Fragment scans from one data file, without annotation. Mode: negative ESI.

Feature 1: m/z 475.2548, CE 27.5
[59.0125, 999], [71.0126, 31], [101.0232, 23], [195.1384, 39], [213.1490, 48], [373.2227, 31], [415.2337, 34]

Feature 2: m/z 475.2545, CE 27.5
[59.0125, 999], [71.0125, 29], [111.0189, 38], [373.2229, 40], [415.2324, 35]

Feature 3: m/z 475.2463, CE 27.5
[59.0125, 73], [78.9578, 127], [120.9681, 36], [138.9790, 30], [152.9946, 37], [195.0055, 49], [213.0163, 21], [277.2176, 23], [279.2327, 999], [280.2355, 102], [475.2475, 183]

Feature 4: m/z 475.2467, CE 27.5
[59.0125, 622], [73.0486, 62], [78.9576, 147], [93.9332, 71], [101.9475, 65], [109.9289, 62], [140.1396, 60], [201.0943, 66], [217.0014, 111], [241.9507, 65], [277.2168, 512], [278.2188, 78], [279.2328, 999], [280.2371, 111], [311.1693, 115], [376.3082, 75], [475.2446, 256]

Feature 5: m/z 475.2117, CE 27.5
[58.0284, 86], [58.9947, 127], [59.0125, 388], [71.0126, 54], [74.0234, 104], [96.0443, 78], [96.9586, 50], [97.0396, 79], [98.0234, 58], [99.0550, 120], [101.0235, 63], [102.9846, 416], [108.0443, 78], [110.0235, 31], [112.0394, 110], [112.0756, 123], [113.0343, 45], [122.0596, 39], [124.0393, 77], [125.0470, 39], [127.0503, 112], [137.0711, 54], [140.0705, 160], [143.0451, 36], [152.0341, 50], [155.0816, 268], [165.0659, 198], [183.0767, 425], [184.9882, 97], [209.0557, 34], [213.1490, 60], [225.0509, 32], [227.0667, 999], [228.0698, 42], [247.1371, 107], [475.2105, 545]

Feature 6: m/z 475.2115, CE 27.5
[58.0285, 87], [59.0125, 999], [71.0125, 116], [73.0280, 49], [74.0234, 121], [85.0281, 52], [87.0073, 43], [89.0231, 59], [96.0441, 100], [96.9588, 46], [97.0395, 76], [98.0235, 52], [99.0552, 116], [101.0231, 85], [108.0445, 79], [112.0393, 99], [112.0755, 95], [113.0234, 69], [113.0340, 38], [124.0394, 69], [125.0467, 45], [127.0503, 124], [137.0705, 48], [140.0706, 166], [143.0447, 38], [152.0339, 38], [155.0815, 258], [165.0658, 184], [183.0766, 352], [211.1331, 56], [213.1496, 57], [227.0668, 904], [228.0698, 56], [247.1370, 98], [415.2336, 64], [475.2094, 534]

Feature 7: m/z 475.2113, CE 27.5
[58.0284, 89], [59.0125, 409], [71.0126, 59], [74.0234, 107], [83.0124, 47], [96.0442, 96], [96.9589, 229], [97.0394, 98], [98.0234, 45], [99.0550, 143], [99.9246, 76], [101.0234, 59], [108.0443, 101], [109.0395, 36], [112.0392, 117], [112.0757, 113], [113.0345, 54], [115.9196, 136], [116.9274, 139], [122.0599, 39], [124.0393, 90], [125.0474, 57], [127.0502, 139], [137.0708, 70], [140.0706, 163], [152.0343, 54], [155.0816, 262], [165.0661, 208], [183.0767, 430], [195.1380, 44], [213.1495, 61], [227.0667, 999], [228.0697, 37], [247.1367, 131], [439.1058, 60], [475.2116, 558]

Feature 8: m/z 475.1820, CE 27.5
[59.0125, 608], [71.0125, 183], [73.0282, 109], [75.0073, 25], [83.0126, 50], [85.0281, 86], [89.0235, 38], [96.9588, 118], [99.0075, 22], [101.0232, 137], [102.9847, 216], [109.0284, 26], [111.0799, 28], [113.0233, 59], [119.0494, 25], [135.0440, 34], [161.0447, 38], [165.1275, 281], [166.1306, 26], [183.1382, 705], [184.1413, 61], [184.9874, 53], [195.1384, 57], [203.0558, 21], [207.1385, 28], [209.1180, 39], [225.1135, 21], [227.1283, 999], [228.1313, 57], [246.0763, 21], [251.1282, 69], [271.1902, 33], [283.0246, 22], [330.1734, 23], [415.2333, 37], [433.2441, 42]

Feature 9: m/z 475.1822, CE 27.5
[59.0125, 999], [69.0334, 37], [69.9684, 59], [69.9724, 31], [71.0125, 269], [72.9920, 50], [73.0282, 570], [75.0073, 25], [83.0125, 51], [85.0284, 115], [87.0075, 44], [89.0231, 158], [96.9589, 40], [97.0284, 28], [99.1182, 21], [101.0231, 195], [109.0648, 25], [113.0233, 201], [119.0341, 37], [121.0283, 22], [125.0231, 24], [149.0078, 51], [151.0391, 42], [161.0447, 44], [165.0544, 24], [179.0553, 34], [201.0150, 24], [219.2640, 23], [389.1811, 96], [431.1918, 578], [432.1972, 63]

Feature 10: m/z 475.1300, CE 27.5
[71.0125, 45], [79.9560, 64], [80.9638, 60], [89.0232, 25], [96.9588, 999], [98.9546, 101], [111.0074, 23], [115.0026, 70], [133.0133, 172], [133.0497, 56], [134.9149, 177], [171.0802, 36], [173.0966, 25], [197.0960, 90], [215.1070, 88], [220.9153, 118], [259.0957, 32], [295.0641, 117], [337.0377, 48], [339.0553, 207], [395.0204, 63]

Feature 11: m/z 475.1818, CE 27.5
[59.0125, 832], [71.0125, 258], [72.9919, 38], [73.0282, 999], [83.0127, 58], [85.0283, 42], [87.0076, 58], [89.0231, 214], [96.9591, 25], [99.0076, 21], [101.0231, 208], [109.0647, 32], [113.0235, 90], [119.0339, 34], [135.0805, 72], [149.0082, 35], [151.0391, 32], [161.0443, 55], [175.0390, 23], [179.0554, 22], [253.1437, 95], [415.1941, 21], [431.1924, 224], [432.1937, 20]

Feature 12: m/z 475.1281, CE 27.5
[59.0125, 144], [70.9948, 23], [71.0126, 63], [73.0281, 24], [85.0282, 22], [89.0233, 47], [101.0234, 44], [113.0234, 22], [120.9955, 214], [123.0078, 128], [138.0313, 488], [153.0549, 999], [154.0580, 43], [161.0234, 67], [161.0446, 23], [176.0472, 82], [177.0543, 21], [191.0707, 113], [194.0038, 20], [195.0113, 27], [209.0272, 51], [210.0350, 58], [223.0434, 21], [225.0586, 698], [226.0619, 35], [313.0754, 100], [387.1116, 142], [475.1285, 233]

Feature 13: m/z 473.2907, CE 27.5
[105.0335, 42], [132.0208, 73], [133.0285, 165], [134.0365, 150], [135.0443, 54], [137.0236, 43], [148.0520, 43], [160.0157, 444], [161.0236, 93], [161.0600, 26], [175.0392, 999], [176.0425, 47], [178.0264, 25], [179.0341, 36], [193.0500, 72], [297.2435, 117], [343.1902, 32], [441.2632, 51], [473.2902, 626]

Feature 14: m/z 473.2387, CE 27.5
[59.0125, 999]

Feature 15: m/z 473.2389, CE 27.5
[59.0125, 999], [179.0342, 25], [217.0023, 41]

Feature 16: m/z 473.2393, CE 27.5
[59.0125, 999], [269.1393, 103]

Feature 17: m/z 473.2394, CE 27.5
[59.0125, 999], [69.0333, 24], [71.0126, 30], [73.0281, 24], [96.9589, 45], [101.0233, 21], [135.0440, 24], [149.0085, 23], [179.0337, 20], [269.1402, 28], [473.2394, 35]

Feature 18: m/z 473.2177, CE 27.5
[59.0125, 999], [78.9577, 26], [157.1227, 20], [174.9920, 34], [217.0022, 131], [315.1109, 37]

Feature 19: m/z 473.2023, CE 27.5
[59.0125, 999], [71.0125, 66], [73.0282, 74], [99.0439, 23], [101.0232, 50], [165.1276, 37], [207.1384, 161], [209.1176, 93], [225.1487, 22], [251.1287, 52], [269.1392, 979], [270.1426, 73], [473.2008, 61]

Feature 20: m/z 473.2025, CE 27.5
[55.0176, 31], [57.0334, 32], [59.0125, 811], [61.9869, 86], [69.0332, 999], [71.0126, 193], [72.9914, 40], [73.0281, 96], [79.9560, 39], [83.0126, 32], [85.0281, 39], [87.0077, 55], [89.0229, 50], [95.0122, 40], [96.9588, 256], [97.0282, 198], [99.0076, 263], [101.0232, 111], [113.0230, 46], [119.0340, 35], [135.0439, 106], [141.0180, 112], [149.0078, 121], [161.0450, 37], [179.0341, 131], [185.0082, 734], [186.0108, 38], [196.2354, 28], [209.1181, 29], [227.1283, 100], [269.1384, 72], [287.1500, 682], [288.1536, 49], [341.0900, 28]

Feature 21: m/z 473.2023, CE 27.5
[59.0125, 999], [71.0125, 66], [73.0282, 74], [99.0439, 23], [101.0232, 50], [165.1276, 37], [207.1384, 161], [209.1176, 93], [225.1487, 22], [251.1287, 52], [269.1392, 979], [270.1426, 73], [473.2008, 61]

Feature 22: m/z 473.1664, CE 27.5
[59.0125, 196], [71.0125, 26], [87.0075, 49], [96.9587, 66], [134.0361, 33], [135.0441, 141], [136.0517, 37], [149.0082, 202], [162.0314, 711], [163.0355, 23], [177.0549, 999], [178.0580, 37], [179.0342, 185], [195.0660, 79], [219.0300, 23], [249.1115, 25], [269.1020, 62], [293.0311, 26], [311.0414, 20], [311.1133, 45], [473.1689, 33]

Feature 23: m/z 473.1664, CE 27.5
[55.0176, 24], [59.0125, 999], [69.0333, 708], [71.0126, 176], [72.9918, 36], [73.0282, 61], [85.0282, 62], [87.0076, 72], [89.0232, 70], [95.0127, 36], [96.9589, 98], [97.0283, 326], [99.0075, 188], [101.0233, 84], [113.0236, 65], [128.0344, 29], [135.0442, 41], [137.0232, 37], [141.0182, 114], [149.0081, 38], [153.0908, 29], [185.0084, 696], [203.0191, 391], [209.1178, 46], [227.1283, 242], [269.1380, 56], [287.1498, 662], [288.1530, 58], [341.0677, 32], [341.1081, 57], [367.1742, 35], [413.2214, 24], [427.2000, 27], [429.1762, 51], [437.1687, 29], [473.1644, 256]

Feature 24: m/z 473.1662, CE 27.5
[55.0176, 36], [59.0125, 232], [69.0333, 999], [71.0126, 25], [72.9918, 26], [85.0282, 23], [96.9589, 70], [97.0283, 206], [99.0076, 258], [141.0182, 81], [149.0082, 22], [185.0084, 741], [186.0118, 25], [203.0190, 42], [209.1178, 27], [227.1284, 111], [269.1390, 44], [287.1500, 673], [288.1542, 40], [473.1649, 153]

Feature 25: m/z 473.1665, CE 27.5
[57.0331, 84], [59.0125, 999], [71.0124, 225], [73.0282, 121], [83.0490, 262], [85.0282, 64], [87.0073, 67], [89.0233, 65], [96.9589, 368], [97.0281, 58], [101.0232, 94], [107.0489, 126], [111.0439, 93], [113.0231, 102], [119.0490, 160], [135.0438, 124], [141.0539, 60], [149.0081, 131], [165.1273, 139], [173.0959, 74], [175.1117, 114], [179.0344, 76], [191.0543, 53], [191.1068, 140], [209.1173, 167], [219.1024, 80], [240.0438, 51], [249.1116, 73], [263.0902, 56], [268.0377, 358], [269.0447, 124], [269.1119, 70], [269.1394, 933], [311.1142, 722], [311.1500, 85], [413.2127, 69]

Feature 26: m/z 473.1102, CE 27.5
[59.0125, 545], [71.0125, 43], [73.0282, 65], [85.0282, 22], [96.9589, 86], [101.0231, 27], [107.0124, 22], [113.0235, 30], [117.0335, 20], [119.0490, 23], [135.0443, 34], [149.0080, 56], [151.0027, 37], [179.0343, 48], [227.0350, 28], [239.0347, 40], [240.0419, 48], [255.0293, 40], [263.1287, 83], [264.1323, 96], [265.1345, 60], [267.0297, 23], [268.0374, 999], [269.0440, 235], [269.1389, 126], [284.0319, 23], [285.0396, 22], [473.1084, 812]

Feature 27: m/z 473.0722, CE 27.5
[59.0123, 64], [71.0125, 45], [72.9917, 56], [85.0281, 41], [87.0075, 155], [96.9591, 34], [103.0025, 51], [112.9869, 65], [113.0231, 52], [130.9982, 21], [133.0277, 20], [134.0363, 35], [135.0441, 674], [136.0474, 34], [137.0234, 35], [149.0081, 999], [150.0118, 20], [151.0604, 33], [161.0234, 22], [163.0386, 26], [173.0450, 20], [179.0341, 726], [180.0381, 22], [219.0294, 47], [293.0310, 94], [311.0400, 135], [446.5067, 20]

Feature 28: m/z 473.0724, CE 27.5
[59.0125, 198], [71.0125, 30], [72.9917, 42], [87.0074, 137], [96.9588, 23], [101.0231, 23], [103.0024, 33], [109.0283, 21], [112.9868, 58], [134.0365, 28], [135.0441, 569], [136.0471, 21], [149.0081, 999], [150.0113, 20], [161.0235, 32], [179.0341, 749], [180.0374, 29], [219.0293, 56], [293.0307, 63], [311.0406, 113], [341.0668, 42]

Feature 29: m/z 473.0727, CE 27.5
[59.0125, 73], [70.0285, 23], [71.0125, 60], [72.9918, 58], [85.0283, 57], [87.0075, 138], [88.0394, 20], [96.9589, 70], [103.0025, 29], [109.0285, 20], [112.9870, 46], [113.0232, 67], [113.0345, 106], [114.0186, 90], [131.0451, 360], [134.0362, 30], [135.0441, 670], [136.0472, 21], [149.0082, 999], [150.0114, 21], [151.0596, 42], [161.0241, 39], [173.0446, 35], [179.0342, 796], [180.0373, 34], [219.0296, 68], [293.0301, 86], [311.0403, 119], [341.0851, 58]

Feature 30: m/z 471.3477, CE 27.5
[59.0125, 9], [69.4733, 13], [303.2337, 12], [471.3478, 999]

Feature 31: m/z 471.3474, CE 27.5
[59.0125, 46], [60.9918, 63], [96.9590, 8], [162.8381, 5], [179.0341, 6], [377.2810, 5], [389.1763, 5], [391.3006, 12], [407.3316, 172], [408.3351, 29], [471.3479, 999]

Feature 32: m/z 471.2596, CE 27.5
[58.0043, 35], [59.0125, 964], [61.9869, 63], [71.0125, 606], [72.9918, 35], [75.0076, 48], [78.9577, 33], [85.0280, 55], [87.0077, 50], [89.0231, 735], [95.0126, 31], [96.9590, 28], [101.0232, 154], [112.9872, 47], [113.0235, 184], [119.0340, 131], [119.9422, 27], [131.0340, 28], [135.0437, 47], [136.9386, 48], [143.0335, 64], [159.1010, 29], [161.0228, 33], [161.0450, 64], [165.1276, 189], [178.9488, 43], [179.0553, 142], [236.2684, 28], [247.2059, 112], [273.1859, 72], [291.1963, 999], [292.2001, 83], [370.3244, 34], [373.2000, 41], [389.1615, 56], [411.1333, 64]

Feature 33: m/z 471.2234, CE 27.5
[59.0125, 999], [207.1383, 72]

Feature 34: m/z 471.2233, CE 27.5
[59.0125, 999], [71.0125, 22], [96.9588, 30]

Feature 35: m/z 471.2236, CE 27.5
[59.0125, 999], [71.0126, 44], [73.0282, 48], [101.0232, 51]

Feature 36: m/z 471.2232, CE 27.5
[59.0125, 999], [69.0332, 47], [71.0125, 69], [73.0281, 141], [83.0127, 20], [85.0282, 55], [89.0232, 25], [96.9588, 33], [101.0232, 59], [113.0233, 134], [191.0555, 31], [219.1386, 46], [251.1647, 44], [263.1285, 312], [264.1316, 24], [411.2048, 31], [429.2119, 55], [471.2234, 418]

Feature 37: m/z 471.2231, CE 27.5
[59.0125, 999], [71.0125, 30], [96.9590, 30], [203.0549, 20], [207.1384, 70]

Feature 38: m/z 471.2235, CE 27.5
[59.0125, 999], [71.0125, 61], [73.0282, 100], [83.0126, 34], [101.0232, 84], [113.0231, 21], [161.0445, 22]

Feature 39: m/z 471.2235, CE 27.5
[59.0125, 999], [71.0125, 39], [73.0282, 102], [83.0126, 29], [101.0232, 89], [161.0449, 24], [207.1387, 25]

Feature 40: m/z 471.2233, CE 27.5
[59.0125, 999], [71.0125, 23], [73.0282, 38], [101.0231, 35]

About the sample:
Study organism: Taraxacum mongolicum
Instrument: Q Exactive
Study: Reference metabolome of Taraxacum mongolicum, several tissues, redundant spectra removed
